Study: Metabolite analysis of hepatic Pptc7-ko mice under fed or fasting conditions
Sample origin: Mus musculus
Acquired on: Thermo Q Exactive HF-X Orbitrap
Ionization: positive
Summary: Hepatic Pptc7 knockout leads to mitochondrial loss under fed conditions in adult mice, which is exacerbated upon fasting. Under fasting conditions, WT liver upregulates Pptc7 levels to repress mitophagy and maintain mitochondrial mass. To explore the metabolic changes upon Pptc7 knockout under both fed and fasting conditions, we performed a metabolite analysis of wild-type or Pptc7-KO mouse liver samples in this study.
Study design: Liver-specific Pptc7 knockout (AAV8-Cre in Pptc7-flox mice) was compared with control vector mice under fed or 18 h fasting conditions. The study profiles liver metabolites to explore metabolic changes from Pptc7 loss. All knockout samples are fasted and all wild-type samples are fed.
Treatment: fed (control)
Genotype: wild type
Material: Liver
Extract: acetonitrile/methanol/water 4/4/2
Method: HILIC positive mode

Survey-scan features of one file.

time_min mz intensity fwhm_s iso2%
23.42 86.060 7.7e5 78 -
23.42 83.050 7.6e5 4 -
23.42 124.061 4.3e5 2 -
23.43 110.071 1.4e6 10 -
23.43 173.082 7.4e5 6 -
23.43 106.040 6.9e5 7 -
23.43 147.066 4.5e5 11 -
23.43 109.040 4.1e5 25 -
23.43 121.076 3.1e5 9 -
23.46 96.069 1.4e6 6 -
23.46 148.086 1.4e6 6 -
23.46 97.076 1.2e6 4 -
23.46 123.056 1.1e6 7 -
23.46 160.074 8.5e5 5 -
23.47 93.045 3.1e6 31 -
23.47 108.056 1.8e6 29 -
23.47 122.990 1.7e6 3 -
23.47 175.097 8.4e5 8 -
23.47 391.283 4.3e5 43 -
23.47 106.053 3.7e5 11 -
23.47 135.066 3.4e5 5 -
23.48 124.176 2.8e6 10 -
23.48 123.996 2.4e6 3 -
23.48 122.745 8.7e5 3 -
23.49 124.427 4.6e5 6 -
23.51 70.066 1.0e6 23 -
23.53 123.104 3.1e5 5 -
23.53 100.040 3.0e6 46 -
23.53 125.082 1.4e6 3 -
23.53 95.086 1.2e6 69 -
23.53 110.071 1.0e6 23 -
23.53 95.056 9.6e5 27 -
23.53 179.112 3.8e5 30 -
23.54 71.050 4.6e5 85 -
23.55 98.048 4.0e6 7 -
23.57 123.117 4.3e5 19 -
23.59 83.061 3.6e6 3 -
23.59 79.030 2.6e6 40 -
23.59 112.051 1.1e6 21 -
23.59 95.024 1.0e6 41 -
23.59 133.059 3.7e5 13 -
23.60 108.064 1.4e6 31 -
23.60 124.051 1.3e6 14 -
23.60 123.056 1.1e6 8 -
23.60 150.066 1.1e6 20 -
23.60 104.037 6.2e5 7 -
23.60 150.079 6.1e5 32 -
23.60 91.029 5.9e5 7 -
23.60 197.103 3.4e5 3 -
23.61 123.999 1.4e6 3 -
23.61 122.992 1.3e6 4 -
23.61 123.007 3.6e5 17 -
23.61 82.005 3.4e5 8 -
23.62 125.084 4.0e6 4 -
23.62 124.014 4.0e5 17 -
23.63 124.160 3.6e5 16 -
23.66 83.061 2.6e6 3 -
23.66 135.117 3.4e5 18 -
23.67 98.048 3.9e6 7 -
23.68 99.044 4.2e5 27 -
23.70 83.050 8.1e5 18 -
23.70 124.062 4.5e5 15 -
23.81 165.091 3.2e5 27 -
23.82 125.084 3.8e6 5 -
23.83 83.061 3.2e6 3 -
23.84 123.749 8.0e5 12 -
23.85 122.992 9.5e5 3 -
23.85 123.056 9.5e5 10 -
23.85 123.999 8.8e5 7 -
23.86 83.061 3.5e6 3 -
23.86 123.168 2.5e6 4 -
23.86 124.177 2.4e6 4 -
23.86 122.989 1.5e6 3 -
23.86 123.996 1.5e6 3 -
23.86 97.076 9.3e5 2 -
23.86 82.101 6.7e5 3 -
23.86 69.045 5.1e5 6 -
23.86 123.104 3.9e5 17 -
23.86 82.004 3.9e5 3 -
23.86 147.066 3.5e5 16 -
23.87 82.049 1.2e6 6 -
23.91 126.094 8.6e5 8 -
23.98 82.042 3.3e5 5 -
24.00 123.414 1.2e6 5 -
24.00 122.746 1.2e6 3 -
24.00 123.749 9.3e5 4 -
24.03 93.045 2.5e6 24 -
24.04 83.061 3.3e6 11 -
24.04 84.056 1.8e6 42 -
24.04 95.056 8.2e5 18 -
24.04 123.055 7.6e5 3 -
24.06 83.061 2.2e6 2 -
24.06 124.112 4.5e5 25 -
24.06 123.104 4.2e5 10 -
24.08 101.060 8.4e5 66 -
24.11 126.094 7.9e5 12 -
24.15 126.094 7.7e5 6 -
24.15 123.056 6.7e5 8 -
24.15 79.030 3.3e6 20 -
24.15 93.045 2.8e6 21 -
